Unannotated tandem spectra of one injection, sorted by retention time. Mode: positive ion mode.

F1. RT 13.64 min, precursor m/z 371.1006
149.0448	6
266.9990	97
268.9776	4
281.0510	13
285.0096	98
299.0613	5
339.0381	5
355.0699	100

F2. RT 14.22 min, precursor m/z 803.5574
203.0772	3
204.2001	5
219.1285	100
220.1379	79
221.1230	18
560.6503	2
561.4338	3
562.2557	2
674.1511	3
729.7192	7
730.5496	12
783.2588	2
784.7572	6
786.3142	82

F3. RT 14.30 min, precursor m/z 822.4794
300.0911	2
386.2076	8
518.4074	7
548.2843	5
604.3724	100
623.7676	2
737.6065	3
762.5911	4
763.5710	8
764.4114	4
766.4873	91
804.6572	5
805.7028	4

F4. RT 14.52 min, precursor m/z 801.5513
108.9920	5
184.0731	100
185.0766	14
197.2374	7
212.1880	6
219.1691	6
316.8512	6
382.2354	5
384.1360	5
500.4420	13
549.6696	8
550.5709	6
617.1080	7
624.4438	17
728.9667	6

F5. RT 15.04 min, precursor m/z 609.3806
163.1084	5
184.0090	90
185.1219	8
199.1414	4
269.1349	7
278.0165	4
279.0885	8
309.0696	7
331.0202	4
363.2392	13
371.8546	4
419.2383	47
450.8299	4
469.2690	8
471.4073	9
475.2109	52
491.1419	4
503.4470	5
509.7056	4
523.6559	8
524.7713	5
526.2750	4
547.3749	7
548.5283	11
549.3770	19
550.9351	37
551.5747	53
552.5500	8
553.2292	18
562.2390	4
566.9108	4
573.3762	6
578.8934	5
590.5221	97
591.4988	100
592.4299	40

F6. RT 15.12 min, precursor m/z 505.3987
154.1708	7
223.1824	5
281.0944	8
282.0282	4
283.2098	12
294.1346	4
295.2495	5
329.1156	9
332.9227	5
339.2518	11
365.3445	4
386.4376	8
420.9665	22
422.7841	8
427.4751	6
431.1608	5
432.7643	5
442.4415	9
443.2549	5
445.1381	19
445.7697	5
447.0615	9
447.9218	13
449.1644	4
451.3080	4
460.9336	8
461.9083	14
463.0469	8
464.8185	4
469.4505	9
479.3741	7
486.4960	48
487.4040	58
488.3062	14
496.8430	100
497.5821	23

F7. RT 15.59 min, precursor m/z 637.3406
281.1635	3
297.1232	3
311.1597	4
319.0405	2
337.2219	4
353.1999	6
367.2278	12
375.1043	40
385.2526	5
417.1685	3
431.1714	100
431.8620	2
581.2914	5
637.3347	43

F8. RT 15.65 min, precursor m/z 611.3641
443.1778	17
444.1812	5
499.2401	100
500.2434	40
555.3032	23
556.3057	11

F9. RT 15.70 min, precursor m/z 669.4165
246.1026	2
259.2700	2
297.3311	4
308.1298	1
359.1975	1
361.0135	2
370.4409	2
380.6978	2
410.2151	2
421.3446	1
469.2009	1
511.5984	2
540.4927	4
545.4402	2
546.2130	1
557.3522	1
566.9857	3
571.4460	2
579.2181	1
583.0895	3
584.4827	3
587.5642	3
589.4767	2
608.7784	4
609.5507	4
611.4189	62
613.2844	4
625.5247	2
632.4457	2
633.4824	4
643.7779	6
651.4860	30
653.6331	2
660.2796	3
660.9839	5
669.4072	100

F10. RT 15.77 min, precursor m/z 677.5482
124.9997	3
184.0734	100
185.0769	27
186.0776	11

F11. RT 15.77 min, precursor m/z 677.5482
184.0572	100
185.0216	20
186.0215	3
658.6071	10
659.5432	3

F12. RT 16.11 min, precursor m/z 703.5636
184.1178	100
185.0076	18
186.0099	4
684.5822	12
685.5625	4

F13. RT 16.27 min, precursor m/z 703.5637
184.0124	100
184.9873	22
186.0011	2
684.4606	14
685.4951	3

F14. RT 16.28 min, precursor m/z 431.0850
341.0460	26
342.0207	47
342.9836	100
358.9857	3
360.0001	6
360.9762	13

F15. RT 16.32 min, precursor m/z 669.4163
543.4559	2
545.6610	3
611.3944	100

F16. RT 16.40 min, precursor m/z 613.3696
444.1794	8
445.1831	10
499.2401	5
500.2427	48
501.2455	100
556.3044	6
557.3087	25
613.3709	2

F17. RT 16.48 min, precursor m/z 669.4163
184.0319	3
217.1237	3
256.3016	3
268.0706	4
295.1679	3
316.3644	3
328.2769	9
335.3112	3
343.3177	3
353.3887	3
429.4131	4
467.5064	4
482.8364	4
494.5121	3
499.6826	2
501.4500	4
502.2531	3
514.6852	3
523.7774	3
542.5754	4
543.5365	4
544.5510	12
557.4230	4
561.4252	5
575.1832	9
584.2178	9
587.3839	6
609.7993	5
611.3246	100
623.6312	7
625.0746	3
627.5446	6
639.3205	5
650.4686	11
651.6227	18
652.4886	6

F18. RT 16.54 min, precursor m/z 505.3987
233.1165	4
244.1562	3
251.1371	3
311.3252	3
321.7289	3
329.2194	6
362.7492	7
384.3581	3
385.2981	4
386.1503	3
389.1407	5
405.3167	8
416.9612	3
418.2754	3
420.9356	3
424.0818	3
432.2998	8
433.4345	18
434.5084	3
445.4221	22
446.4844	5
447.1943	7
449.2910	7
451.4479	4
454.9467	4
460.1750	3
461.2756	5
463.3143	9
469.2451	5
469.8888	3
473.4500	4
475.2278	5
487.4193	69
488.2913	12
496.7653	100
497.4428	23

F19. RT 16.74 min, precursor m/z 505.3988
123.1346	5
181.0220	3
221.0774	7
249.2412	3
282.2645	4
288.1779	4
292.0137	5
319.3712	3
323.1945	9
329.2526	3
337.8383	4
361.7107	8
364.2419	3
377.2357	3
379.1718	5
393.3020	9
411.0985	3
417.3986	3
420.9050	5
423.2213	4
425.7743	9
429.5231	2
433.4527	19
445.1560	16
446.1872	12
447.3329	14
463.4189	3
467.2292	3
469.5237	4
478.4586	5
482.7791	4
486.5192	5
487.3176	51
488.3786	21
496.7816	100
497.4165	38

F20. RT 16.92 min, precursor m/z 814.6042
184.0540	7
601.5378	5
603.9047	2
631.4955	12
754.6909	6
755.5035	100
756.5676	85
778.5011	2
789.9669	2
796.7322	6

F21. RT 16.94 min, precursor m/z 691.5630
124.9998	3
184.0733	100
185.0768	27
186.0775	12

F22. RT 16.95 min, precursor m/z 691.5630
184.0965	100
185.0053	22
186.0383	3
672.6033	11
673.6105	5

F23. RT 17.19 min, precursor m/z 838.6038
476.2296	2
478.3608	3
502.2990	9
524.3944	8
584.3272	5
653.6216	9
655.4737	4
761.5525	3
778.5124	36
779.4012	8
780.4956	100
802.6120	10
803.5162	8
804.5400	3
820.5688	3
821.7600	2
838.6018	8

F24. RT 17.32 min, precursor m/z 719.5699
184.0439	100
595.4273	31
701.5551	19

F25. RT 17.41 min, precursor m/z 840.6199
502.3859	7
657.3808	8
729.4206	2
780.6095	3
781.6393	10
782.5541	100
804.5493	11
805.5718	5
806.6401	2

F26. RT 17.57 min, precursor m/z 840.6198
238.0469	3
455.0790	6
459.3403	4
476.3365	6
478.3575	3
500.3355	12
502.3958	17
503.3917	3
504.3073	5
528.3765	3
556.2263	21
560.2190	32
627.6466	5
629.6394	4
657.5101	26
687.4127	3
702.2228	2
729.3632	3
739.4705	5
742.5225	3
748.5623	2
755.4651	12
778.5424	6
779.6439	3
780.6504	62
781.4890	100
782.5204	33
784.6293	4
785.4697	3
792.5792	3
804.4751	27
805.6315	11
806.5568	6
808.5466	17
822.3334	10
823.7707	2

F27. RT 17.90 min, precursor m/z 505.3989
193.2476	8
221.1659	8
223.0683	5
232.2686	5
248.2894	15
249.3102	7
251.7262	7
264.1728	5
265.2568	8
274.2439	5
283.1668	18
329.3423	7
331.3159	10
343.2738	7
355.1638	20
362.9442	9
367.4382	7
393.6870	5
401.4881	5
417.2080	14
423.1483	10
431.3513	6
445.5354	28
449.4680	23
451.4603	32
453.6886	5
460.4804	10
462.0827	5
463.2980	6
469.4925	26
486.4836	6
487.4913	97
488.5223	24
495.8389	8
496.8860	100
497.4869	29

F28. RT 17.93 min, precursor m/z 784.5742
184.0528	100
185.0282	24
186.1048	10
504.4094	3
725.5505	2
726.6535	5

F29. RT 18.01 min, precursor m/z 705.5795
184.1011	100
185.0082	19
186.0575	3
686.6209	12
687.6196	4

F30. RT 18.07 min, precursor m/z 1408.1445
98.9840	3
124.9998	11
184.0733	100
185.0768	11
186.0775	2

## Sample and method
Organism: Homo sapiens
Extract: modified Folch chloroform/methanol
Method: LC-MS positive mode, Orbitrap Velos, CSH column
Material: plasma
Project: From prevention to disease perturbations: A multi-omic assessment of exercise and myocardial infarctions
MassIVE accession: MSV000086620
